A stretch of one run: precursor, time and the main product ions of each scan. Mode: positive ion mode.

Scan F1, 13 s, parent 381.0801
mz: [380.0788, 381.0796]
intensity: [0.01, 1.00]

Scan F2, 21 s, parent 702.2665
mz: [127.0391, 145.0498, 163.0605, 164.0632, 325.1143, 326.1158, 343.1245, 362.0977, 365.1059, 366.1119]
intensity: [0.02, 0.09, 0.34, 0.03, 0.13, 0.02, 0.05, 0.17, 1.00, 0.04]

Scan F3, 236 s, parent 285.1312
mz: [135.0456, 185.1019, 201.0554, 202.0571, 216.1211, 285.1302]
intensity: [0.06, 0.04, 0.10, 0.03, 0.03, 1.00]

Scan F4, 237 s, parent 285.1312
mz: [135.0467, 143.0500, 149.0973, 171.0448, 201.0526, 285.1318]
intensity: [0.07, 0.07, 0.12, 0.05, 0.14, 1.00]

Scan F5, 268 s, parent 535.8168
mz: [89.0590, 133.0864, 177.1089]
intensity: [0.49, 1.00, 0.42]

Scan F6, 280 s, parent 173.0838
mz: [130.0651, 144.0812, 145.0890, 146.0938]
intensity: [0.15, 0.59, 1.00, 0.04]

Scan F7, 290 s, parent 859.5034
mz: [169.1342, 197.1285, 230.1139, 258.1082, 615.8713, 730.9515, 731.4525, 850.4974, 850.9985, 859.5038]
intensity: [0.56, 0.47, 0.56, 0.80, 0.40, 0.48, 0.43, 0.41, 0.46, 1.00]

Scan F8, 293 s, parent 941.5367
mz: [136.0754, 181.0971, 231.1717, 292.1296, 421.1726, 441.3080, 730.3784, 730.9518, 731.4534, 941.5363]
intensity: [0.44, 0.33, 0.25, 1.00, 0.84, 0.34, 0.28, 0.21, 0.19, 1.00]

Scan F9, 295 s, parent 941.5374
mz: [136.0768, 181.0985, 197.1264, 292.1286, 421.1708, 441.3065, 617.2926, 730.3821, 730.9495, 941.5347]
intensity: [0.54, 0.31, 0.22, 1.00, 0.69, 0.33, 0.20, 0.22, 0.25, 0.90]

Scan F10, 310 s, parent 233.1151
mz: [161.0860, 162.0910, 174.0878, 175.0988, 176.1038, 189.0791, 190.0842, 204.1024, 205.1036, 216.0432]
intensity: [0.11, 0.08, 0.06, 0.21, 0.10, 0.42, 0.06, 1.00, 0.26, 0.14]

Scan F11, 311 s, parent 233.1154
mz: [146.0941, 160.0776, 161.0860, 162.0916, 175.0984, 176.1078, 189.0781, 204.1022, 205.1056, 216.0422]
intensity: [0.05, 0.05, 0.10, 0.07, 0.17, 0.12, 0.28, 1.00, 0.15, 0.05]

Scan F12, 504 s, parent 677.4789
mz: [184.0744, 185.0743, 677.4809]
intensity: [1.00, 0.04, 0.73]

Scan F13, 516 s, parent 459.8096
mz: [457.3516]
intensity: [1.00]

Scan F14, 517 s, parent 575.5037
mz: [85.1029, 91.0545, 95.0851, 109.1000, 121.1016, 133.1037, 263.2371, 573.4374, 573.4837, 575.5045]
intensity: [0.10, 0.10, 0.17, 0.07, 0.07, 0.07, 0.07, 0.17, 0.10, 1.00]

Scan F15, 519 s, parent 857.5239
mz: [263.2391, 283.0196, 284.0233, 575.5037, 576.5064, 577.5107, 597.4874, 599.5037, 600.5103, 601.5085]
intensity: [0.05, 1.00, 0.05, 0.17, 0.14, 0.05, 0.09, 0.43, 0.16, 0.04]

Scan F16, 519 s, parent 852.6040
mz: [133.0859, 239.2395, 283.0192, 284.0253, 573.4930, 575.5051, 576.5045, 577.5084, 597.4865, 852.6029]
intensity: [0.05, 0.04, 0.79, 0.04, 0.07, 1.00, 0.37, 0.06, 0.09, 0.14]

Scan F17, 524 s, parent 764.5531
mz: [91.0523, 133.0873, 164.0080, 184.0739, 185.0791, 457.2299, 625.5211, 626.5234, 762.5107, 764.5496]
intensity: [0.05, 0.05, 0.05, 1.00, 0.05, 0.07, 0.24, 0.08, 0.05, 0.19]

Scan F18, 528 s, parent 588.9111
mz: [89.0603, 133.0867, 177.1131, 289.1678, 333.1903, 377.2170, 558.0200, 587.3701]
intensity: [0.59, 0.82, 0.56, 0.59, 0.69, 0.35, 1.00, 0.43]

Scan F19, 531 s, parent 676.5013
mz: [184.0731, 383.3167, 385.3171, 411.3484, 467.4122, 469.4127, 633.5071, 634.5129, 674.4257, 676.4955]
intensity: [1.00, 0.10, 0.06, 0.12, 0.08, 0.10, 0.10, 0.06, 0.08, 0.10]

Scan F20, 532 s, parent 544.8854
mz: [89.0590, 289.1628, 333.1919, 375.1993, 377.2152, 419.2320, 543.3499]
intensity: [0.56, 0.56, 1.00, 0.38, 0.66, 0.43, 0.32]

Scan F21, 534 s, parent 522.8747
mz: [133.0858, 177.1128, 333.1907, 377.2161, 419.2235]
intensity: [1.00, 0.68, 0.72, 0.75, 0.74]

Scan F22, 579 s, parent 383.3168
mz: [95.0873, 383.3148]
intensity: [0.49, 1.00]

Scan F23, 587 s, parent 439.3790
mz: [109.1028, 183.1736, 439.3763]
intensity: [0.33, 0.49, 1.00]

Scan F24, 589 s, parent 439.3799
mz: [95.0872, 183.1748, 439.3792]
intensity: [0.21, 0.21, 1.00]

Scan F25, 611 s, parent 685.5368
mz: [250.2554, 383.3182, 384.3181, 405.3022, 411.3446, 467.4069, 519.4437, 541.4214, 664.6540, 685.5421]
intensity: [0.20, 0.11, 0.10, 0.11, 0.11, 0.08, 0.09, 0.10, 0.08, 1.00]

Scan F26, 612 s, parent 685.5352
mz: [183.1763, 250.2568, 383.3181, 384.3174, 405.2975, 411.3466, 519.4444, 541.4207, 665.6274, 685.5386]
intensity: [0.07, 0.06, 0.15, 0.06, 0.06, 0.06, 0.15, 0.08, 0.06, 1.00]

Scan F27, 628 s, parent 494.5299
mz: [187.0380, 242.2472, 256.2668, 270.2800, 492.5133, 492.5481, 494.5302]
intensity: [0.02, 0.06, 0.03, 0.03, 0.03, 0.03, 1.00]

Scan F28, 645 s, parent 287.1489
mz: [115.0556, 135.0448, 143.0488, 151.1005, 159.0438, 171.0436, 201.0552, 202.0589, 210.8818, 228.8948]
intensity: [0.15, 0.50, 0.30, 0.08, 0.11, 0.31, 1.00, 0.20, 0.14, 0.12]

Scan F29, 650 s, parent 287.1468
mz: [115.0537, 135.0441, 143.0498, 171.0439, 173.0582, 201.0553, 202.0600, 212.8792, 230.8738, 233.9004]
intensity: [0.38, 0.53, 0.37, 0.25, 0.11, 1.00, 0.20, 0.10, 0.13, 0.11]

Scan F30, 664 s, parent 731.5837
mz: [183.1747, 184.0734, 265.1765, 293.2074, 439.3801, 461.3562, 503.3707, 531.3947, 532.4039, 731.5774]
intensity: [0.03, 0.56, 0.06, 0.12, 0.03, 0.04, 0.04, 0.10, 0.05, 1.00]

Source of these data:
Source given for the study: food metagenome
Instrument: maXis
Sample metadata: method: C18 reverse phase UHPLC, ESI positive, Bruker maXis impact HD; extract: ethanol-water (19:1); setting: solid material, frozen; material: Butter_stick_salted
Dataset: GFOP - Food - Beverage - Data set 1
Tags: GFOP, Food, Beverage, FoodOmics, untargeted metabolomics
